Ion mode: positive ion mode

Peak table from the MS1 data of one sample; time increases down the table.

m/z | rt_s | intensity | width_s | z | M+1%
778.555 | 636 | 1.1e4 | 1 | - | -
414.783 | 636 | 1.0e4 | 2 | - | -
361.273 | 636 | 9.4e3 | 2 | - | -
786.072 | 636 | 9.4e3 | 1 | - | -
781.065 | 636 | 8.8e3 | 1 | - | -
838.622 | 636 | 8.1e3 | 2 | - | -
322.210 | 636 | 7.5e3 | 2 | - | -
822.640 | 636 | 7.2e3 | 2 | - | -
295.166 | 636 | 6.6e3 | 4 | - | -
801.522 | 636 | 5.9e3 | 1 | - | -
544.335 | 636 | 5.5e3 | 2 | - | -
464.747 | 636 | 5.3e4 | 2 | 2 | 59
372.273 | 636 | 4.9e4 | 2 | 2 | 46
752.555 | 636 | 4.1e4 | 2 | - | -
321.210 | 636 | 3.9e4 | 2 | - | -
247.891 | 636 | 3.9e4 | 3 | - | -
100.957 | 636 | 3.4e4 | 2 | - | -
184.073 | 636 | 3.4e4 | 2 | - | -
386.761 | 636 | 2.9e4 | 2 | 2 | 44
477.759 | 636 | 2.8e4 | 2 | - | -
426.316 | 636 | 2.7e4 | 2 | 1 | 30
398.764 | 636 | 2.6e4 | 2 | 2 | 42
362.237 | 636 | 2.6e4 | 2 | 1 | 33
319.194 | 636 | 2.3e4 | 2 | - | -
750.540 | 636 | 2.2e4 | 2 | - | -
143.981 | 636 | 2.1e4 | 1 | - | -
404.787 | 636 | 2.0e4 | 2 | 2 | 62
339.218 | 636 | 1.7e4 | 2 | - | -
815.692 | 636 | 1.7e4 | 2 | 1 | 41
216.950 | 636 | 1.6e4 | 1 | - | -
223.990 | 636 | 1.6e4 | 2 | - | -
408.770 | 636 | 1.5e4 | 2 | - | -
797.628 | 636 | 1.5e4 | 2 | - | -
729.589 | 636 | 1.4e4 | 3 | 1 | 63
753.543 | 636 | 1.4e4 | 2 | - | -
425.310 | 636 | 1.3e4 | 2 | - | -
718.578 | 636 | 1.3e4 | 1 | - | -
731.603 | 636 | 1.1e4 | 2 | - | -
490.814 | 636 | 1.1e4 | 2 | - | -
381.739 | 636 | 1.1e4 | 2 | - | -
173.929 | 636 | 1.0e4 | 6 | - | -
384.276 | 636 | 1.0e4 | 1 | - | -
463.259 | 636 | 9.9e3 | 3 | - | -
463.753 | 636 | 9.8e3 | 2 | - | -
401.769 | 636 | 9.6e3 | 1 | - | -
399.979 | 636 | 7.7e3 | 1 | - | -
486.740 | 636 | 7.5e3 | 2 | - | -
702.537 | 636 | 7.5e3 | 2 | - | -
599.504 | 636 | 7.1e3 | 3 | - | -
625.520 | 636 | 6.9e3 | 3 | - | -
385.278 | 636 | 6.7e3 | 2 | - | -
700.525 | 636 | 6.6e3 | 2 | - | -
601.515 | 636 | 6.3e3 | 3 | - | -
364.265 | 636 | 6.1e3 | 2 | - | -
293.896 | 636 | 6.0e3 | 2 | - | -
491.219 | 636 | 5.9e3 | 2 | - | -
360.846 | 636 | 5.9e3 | 5 | - | -
462.824 | 636 | 5.3e3 | 2 | - | -
433.813 | 636 | 5.3e3 | 2 | - | -
423.741 | 636 | 5.2e3 | 1 | - | -
165.987 | 637 | 4.8e4 | 3 | - | -
230.889 | 637 | 4.6e4 | 2 | - | -
577.516 | 637 | 2.1e4 | 3 | 1 | 36
395.758 | 637 | 2.0e4 | 2 | 2 | 44
603.532 | 637 | 2.0e4 | 3 | 1 | 45
242.913 | 637 | 1.7e4 | 3 | - | -
167.984 | 637 | 1.5e4 | 3 | - | -
331.842 | 637 | 1.5e4 | 2 | - | -
605.553 | 637 | 1.3e4 | 2 | - | -
248.900 | 637 | 1.1e4 | 2 | - | -
265.903 | 637 | 9.5e3 | 7 | - | -
421.776 | 637 | 8.6e3 | 2 | - | -
380.261 | 637 | 7.8e3 | 1 | - | -
575.501 | 637 | 7.4e3 | 3 | - | -
472.737 | 637 | 7.0e3 | 2 | 2 | 77
420.769 | 637 | 7.0e3 | 2 | - | -
132.902 | 637 | 6.7e3 | 3 | - | -
303.508 | 637 | 6.6e3 | 1 | - | -
312.917 | 637 | 5.8e3 | 3 | - | -
124.957 | 637 | 2.2e4 | 4 | - | -
627.530 | 637 | 2.2e4 | 3 | 1 | 40
407.755 | 637 | 1.5e4 | 2 | 2 | 49
108.960 | 637 | 7.1e3 | 6 | - | -
925.513 | 637 | 7.0e3 | 3 | - | -
96.961 | 637 | 5.3e4 | 8 | - | -
163.990 | 637 | 2.5e4 | 2 | - | -
112.977 | 637 | 2.2e4 | 2 | - | -
182.961 | 637 | 1.4e4 | 2 | - | -
99.512 | 637 | 1.2e4 | 5 | - | -
223.987 | 637 | 7.5e3 | 6 | - | -
184.985 | 637 | 6.2e3 | 9 | - | -
167.549 | 637 | 5.1e3 | 17 | - | -
90.506 | 638 | 3.3e4 | 5 | - | -
115.963 | 638 | 1.9e4 | 6 | - | -
369.350 | 638 | 1.6e4 | 4 | 1 | 29
91.504 | 638 | 1.4e4 | 4 | - | -
303.882 | 638 | 9.7e3 | 6 | - | -
81.522 | 638 | 3.3e4 | 8 | - | -
174.954 | 638 | 3.0e4 | 3 | - | -
133.927 | 638 | 1.4e4 | 3 | - | -
